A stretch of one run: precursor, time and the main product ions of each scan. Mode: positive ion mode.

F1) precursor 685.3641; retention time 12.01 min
# m/z;Relative intensity
683.430;100
664.448;35
226.949;30

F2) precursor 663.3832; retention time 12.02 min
# m/z;Relative intensity
660.362;16
659.861;15
608.390;21
607.383;30
551.320;26
496.266;60
495.261;89
440.209;18
439.199;100
303.259;16

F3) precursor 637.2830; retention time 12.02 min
# m/z;Relative intensity
634.449;20
606.390;22
566.889;17
498.891;25
430.914;36
362.924;56
311.288;19
283.264;21
226.949;100
158.962;44

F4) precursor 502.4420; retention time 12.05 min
# m/z;Relative intensity
500.571;44
500.512;47
437.225;84
434.275;54
296.017;43
232.994;53
228.959;47
227.951;68
226.951;100
158.961;50

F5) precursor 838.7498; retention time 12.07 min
# m/z;Relative intensity
702.865;23
685.434;25
566.892;19
430.912;26
362.925;23
226.951;55
176.144;14
175.132;14
173.079;100
158.967;13

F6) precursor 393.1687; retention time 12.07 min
# m/z;Relative intensity
391.268;85
391.219;52
390.264;100
367.655;39
333.243;45
285.105;44
226.955;89
189.134;46
188.036;45
183.071;37

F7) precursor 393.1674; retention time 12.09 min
# m/z;Relative intensity
391.268;58
390.265;100
390.227;41
390.198;20
379.314;19
325.202;21
269.189;20
222.111;26
158.966;39
120.988;19

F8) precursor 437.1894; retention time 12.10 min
# m/z;Relative intensity
435.292;36
435.217;14
434.367;14
434.289;100
380.283;13
375.273;11
374.259;27
366.193;11
232.976;11
216.926;14

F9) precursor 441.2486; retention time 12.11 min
# m/z;Relative intensity
439.398;45
438.241;100
401.278;42
376.250;52
372.162;92
371.170;60
265.965;46
231.087;38
122.096;39
102.092;38

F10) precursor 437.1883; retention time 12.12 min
# m/z;Relative intensity
435.356;14
435.289;50
434.289;100
372.176;11
371.040;18
318.212;12
197.972;11
184.893;12
144.106;19
122.098;11

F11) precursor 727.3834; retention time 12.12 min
# m/z;Relative intensity
688.445;2
687.445;12
686.440;63
685.438;100

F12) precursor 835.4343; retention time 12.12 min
# m/z;Relative intensity
833.568;12
702.867;26
566.890;17
430.914;12
376.256;10
362.926;16
226.953;66
175.082;12
173.079;100
158.963;15

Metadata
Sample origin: Cyanobacteria
Mass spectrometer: maXis
Preparation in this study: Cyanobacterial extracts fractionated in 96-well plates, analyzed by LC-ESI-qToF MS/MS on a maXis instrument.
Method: LC-ESI-qToF MS/MS, maXis
Study: Cyanobacteria
Accession: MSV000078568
